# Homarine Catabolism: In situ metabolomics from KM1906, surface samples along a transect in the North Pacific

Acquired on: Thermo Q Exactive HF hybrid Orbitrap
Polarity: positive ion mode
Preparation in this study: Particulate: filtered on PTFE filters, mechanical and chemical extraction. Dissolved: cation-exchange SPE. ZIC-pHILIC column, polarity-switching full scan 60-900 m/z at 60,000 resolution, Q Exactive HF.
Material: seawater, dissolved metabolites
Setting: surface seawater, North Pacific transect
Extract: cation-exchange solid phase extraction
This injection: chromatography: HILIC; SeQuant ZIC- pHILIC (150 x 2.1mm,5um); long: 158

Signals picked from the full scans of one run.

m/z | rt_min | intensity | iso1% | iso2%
179.085 | 8.60 | 1.5e4 | - | -
237.153 | 8.62 | 7.0e4 | - | -
227.279 | 8.62 | 2.0e4 | - | -
114.067 | 8.62 | 1.8e4 | - | -
188.032 | 8.62 | 1.4e4 | - | -
274.012 | 8.63 | 4.8e4 | - | -
240.918 | 8.63 | 2.9e4 | - | -
79.125 | 8.63 | 2.9e4 | - | -
173.092 | 8.63 | 2.3e4 | - | -
357.880 | 8.63 | 1.8e4 | - | -
142.086 | 8.63 | 1.7e4 | - | -
161.100 | 8.63 | 1.4e4 | - | -
366.373 | 8.65 | 1.5e4 | - | -
185.117 | 8.65 | 1.5e4 | - | -
125.130 | 8.66 | 7.1e4 | - | -
232.044 | 8.66 | 2.5e4 | - | -
198.128 | 8.66 | 1.6e4 | - | -
144.077 | 8.66 | 1.6e4 | - | -
137.082 | 8.66 | 1.5e4 | - | -
120.066 | 8.68 | 4.3e4 | - | -
234.918 | 8.68 | 2.7e4 | - | -
416.373 | 8.68 | 1.8e4 | - | -
78.956 | 8.68 | 1.7e4 | - | -
115.051 | 8.69 | 2.5e4 | - | -
169.122 | 8.69 | 2.5e4 | - | -
106.066 | 8.69 | 2.1e4 | - | -
153.077 | 8.69 | 2.0e4 | - | -
107.086 | 8.69 | 1.9e4 | - | -
252.144 | 8.69 | 1.8e4 | - | -
216.160 | 8.69 | 1.6e4 | - | -
120.056 | 8.71 | 4.1e4 | - | -
166.086 | 8.71 | 3.4e4 | - | -
127.087 | 8.71 | 2.6e4 | - | -
239.128 | 8.71 | 2.2e4 | - | -
244.264 | 8.71 | 2.1e4 | - | -
107.061 | 8.71 | 2.1e4 | - | -
136.062 | 8.71 | 2.0e4 | - | -
164.107 | 8.71 | 1.9e4 | - | -
122.060 | 8.71 | 1.8e4 | - | -
73.040 | 8.71 | 1.6e4 | - | -
82.066 | 8.71 | 1.5e4 | - | -
96.056 | 8.73 | 3.7e4 | - | -
113.046 | 8.73 | 2.0e4 | - | -
84.081 | 8.73 | 2.0e4 | - | -
108.045 | 8.73 | 1.9e4 | - | -
211.960 | 8.73 | 1.8e4 | - | -
137.057 | 8.73 | 1.8e4 | - | -
343.154 | 8.73 | 1.8e4 | - | -
170.100 | 8.74 | 5.0e4 | - | -
85.051 | 8.74 | 4.5e4 | - | -
144.928 | 8.74 | 3.9e4 | - | -
430.024 | 8.74 | 2.0e4 | - | -
313.176 | 8.74 | 1.8e4 | - | -
188.128 | 8.74 | 1.8e4 | - | -
164.136 | 8.76 | 2.9e4 | - | -
126.092 | 8.76 | 1.7e4 | - | -
164.092 | 8.76 | 1.5e4 | - | -
168.946 | 8.77 | 3.3e4 | - | -
71.050 | 8.77 | 2.0e4 | - | -
416.847 | 8.79 | 2.9e4 | - | -
132.066 | 8.79 | 2.4e4 | - | -
113.060 | 8.79 | 1.6e4 | - | -
97.051 | 8.79 | 1.6e4 | - | -
131.162 | 8.79 | 1.4e4 | - | -
180.984 | 8.80 | 6.1e4 | - | -
127.050 | 8.80 | 5.0e4 | - | -
206.140 | 8.80 | 3.7e4 | - | -
130.123 | 8.80 | 1.8e4 | - | -
125.082 | 8.80 | 1.7e4 | - | -
222.950 | 8.80 | 1.7e4 | - | -
154.086 | 8.80 | 1.5e4 | - | -
229.082 | 8.82 | 2.4e4 | - | -
357.098 | 8.82 | 2.0e4 | - | -
402.885 | 8.82 | 1.9e4 | - | -
144.081 | 8.82 | 1.5e4 | - | -
188.032 | 8.82 | 1.4e4 | - | -
154.050 | 8.83 | 5.2e4 | - | -
162.984 | 8.83 | 2.5e4 | - | -
144.066 | 8.83 | 1.9e4 | - | -
212.165 | 8.83 | 1.4e4 | - | -
213.976 | 8.85 | 2.0e4 | - | -
117.103 | 8.87 | 2.1e4 | - | -
179.064 | 8.87 | 2.1e4 | - | -
72.045 | 8.87 | 1.6e4 | - | -
161.092 | 8.88 | 4.8e4 | - | -
188.027 | 8.88 | 1.8e4 | - | -
159.065 | 8.88 | 1.5e4 | - | -
128.143 | 8.88 | 1.5e4 | - | -
161.983 | 8.90 | 2.6e4 | - | -
378.862 | 8.90 | 2.4e4 | - | -
395.920 | 8.90 | 2.2e4 | - | -
199.939 | 8.90 | 1.7e4 | - | -
194.103 | 8.91 | 2.8e4 | - | -
230.085 | 8.91 | 2.2e4 | - | -
438.829 | 8.91 | 1.8e4 | - | -
479.915 | 8.91 | 1.6e4 | - | -
162.929 | 8.91 | 1.5e4 | - | -
96.033 | 8.91 | 1.4e4 | - | -
218.936 | 8.93 | 7.1e4 | - | -
300.885 | 8.93 | 4.5e4 | - | -
224.128 | 8.93 | 4.1e4 | - | -
205.947 | 8.93 | 2.6e4 | - | -
142.080 | 8.93 | 2.6e4 | - | -
151.097 | 8.95 | 2.0e4 | - | -
114.066 | 8.95 | 2.0e4 | - | -
291.068 | 8.95 | 1.6e4 | - | -
122.060 | 8.95 | 1.4e4 | - | -
322.910 | 8.96 | 3.5e4 | - | -
338.870 | 8.96 | 3.3e4 | - | -
118.050 | 8.96 | 2.5e4 | - | -
256.059 | 8.96 | 2.4e4 | - | -
98.061 | 8.96 | 1.9e4 | - | -
166.975 | 8.96 | 1.8e4 | - | -
98.090 | 8.96 | 1.6e4 | - | -
395.053 | 8.98 | 3.7e4 | - | -
397.916 | 8.98 | 2.1e4 | - | -
210.930 | 8.98 | 1.9e4 | - | -
185.067 | 8.98 | 1.9e4 | - | -
235.042 | 8.98 | 1.8e4 | - | -
135.017 | 8.98 | 1.4e4 | - | -
356.881 | 8.99 | 7.3e4 | - | -
100.040 | 8.99 | 4.4e4 | - | -
279.903 | 8.99 | 2.8e4 | - | -
137.984 | 8.99 | 2.4e4 | - | -
280.900 | 8.99 | 2.1e4 | - | -
318.939 | 8.99 | 1.7e4 | - | -
131.162 | 8.99 | 1.7e4 | - | -
366.373 | 8.99 | 1.6e4 | - | -
243.055 | 8.99 | 1.5e4 | - | -
109.076 | 9.01 | 2.6e4 | - | -
224.992 | 9.01 | 2.3e4 | - | -
105.034 | 9.01 | 1.9e4 | - | -
87.064 | 9.01 | 1.7e4 | - | -
275.991 | 9.01 | 1.5e4 | - | -
178.107 | 9.03 | 3.8e4 | - | -
196.080 | 9.03 | 1.7e4 | - | -
251.985 | 9.03 | 1.7e4 | - | -
195.000 | 9.04 | 3.9e4 | - | -
213.060 | 9.04 | 3.7e4 | - | -
294.972 | 9.04 | 1.7e4 | - | -
96.033 | 9.04 | 1.6e4 | - | -
140.107 | 9.04 | 1.6e4 | - | -
127.075 | 9.04 | 1.5e4 | - | -
155.118 | 9.04 | 1.5e4 | - | -
195.121 | 9.06 | 4.9e4 | - | -
167.079 | 9.06 | 2.7e4 | - | -
145.097 | 9.06 | 2.3e4 | - | -
188.128 | 9.06 | 2.1e4 | - | -
168.066 | 9.06 | 1.8e4 | - | -
218.211 | 9.06 | 1.5e4 | - | -
143.107 | 9.06 | 1.5e4 | - | -
114.111 | 9.07 | 5.1e4 | - | -
141.051 | 9.07 | 1.8e4 | - | -
141.091 | 9.07 | 1.8e4 | - | -
284.295 | 9.07 | 1.7e4 | - | -
276.895 | 9.09 | 3.9e4 | - | -
192.123 | 9.09 | 2.1e4 | - | -
357.099 | 9.09 | 1.9e4 | - | -
304.248 | 9.09 | 1.7e4 | - | -
117.074 | 9.10 | 7.1e4 | - | -
314.147 | 9.10 | 2.1e4 | - | -
249.185 | 9.10 | 1.7e4 | - | -
416.373 | 9.10 | 1.6e4 | - | -
115.076 | 9.10 | 1.6e4 | - | -
93.070 | 9.10 | 1.5e4 | - | -
476.857 | 9.10 | 1.5e4 | - | -
184.061 | 9.12 | 2.9e4 | - | -
352.909 | 9.12 | 2.0e4 | - | -
120.102 | 9.12 | 1.8e4 | - | -
343.154 | 9.12 | 1.6e4 | - | -
152.057 | 9.12 | 1.6e4 | - | -
147.080 | 9.12 | 1.5e4 | - | -
366.051 | 9.13 | 2.6e4 | - | -
289.176 | 9.13 | 1.8e4 | - | -
198.113 | 9.13 | 1.8e4 | - | -
373.095 | 9.15 | 7.4e4 | - | -
418.153 | 9.15 | 3.6e4 | - | -
140.082 | 9.15 | 2.1e4 | - | -
243.207 | 9.15 | 2.0e4 | - | -
475.893 | 9.15 | 2.0e4 | - | -
127.050 | 9.15 | 1.5e4 | - | -
120.096 | 9.16 | 4.3e4 | - | -
198.011 | 9.16 | 3.1e4 | - | -
201.092 | 9.16 | 2.9e4 | - | -
372.089 | 9.16 | 2.9e4 | - | -
75.097 | 9.16 | 2.4e4 | - | -
390.964 | 9.16 | 1.6e4 | - | -
124.039 | 9.16 | 1.4e4 | - | -
137.082 | 9.18 | 1.7e4 | - | -
188.948 | 9.18 | 1.6e4 | - | -
97.051 | 9.18 | 1.5e4 | - | -
124.112 | 9.20 | 2.7e4 | - | -
254.824 | 9.21 | 2.1e4 | - | -
115.087 | 9.21 | 1.5e4 | - | -
196.865 | 9.23 | 3.4e4 | - | -
164.141 | 9.23 | 2.1e4 | - | -
142.080 | 9.24 | 2.1e4 | - | -
123.056 | 9.24 | 1.8e4 | - | -
158.096 | 9.24 | 1.7e4 | - | -
138.907 | 9.26 | 5.7e4 | - | -
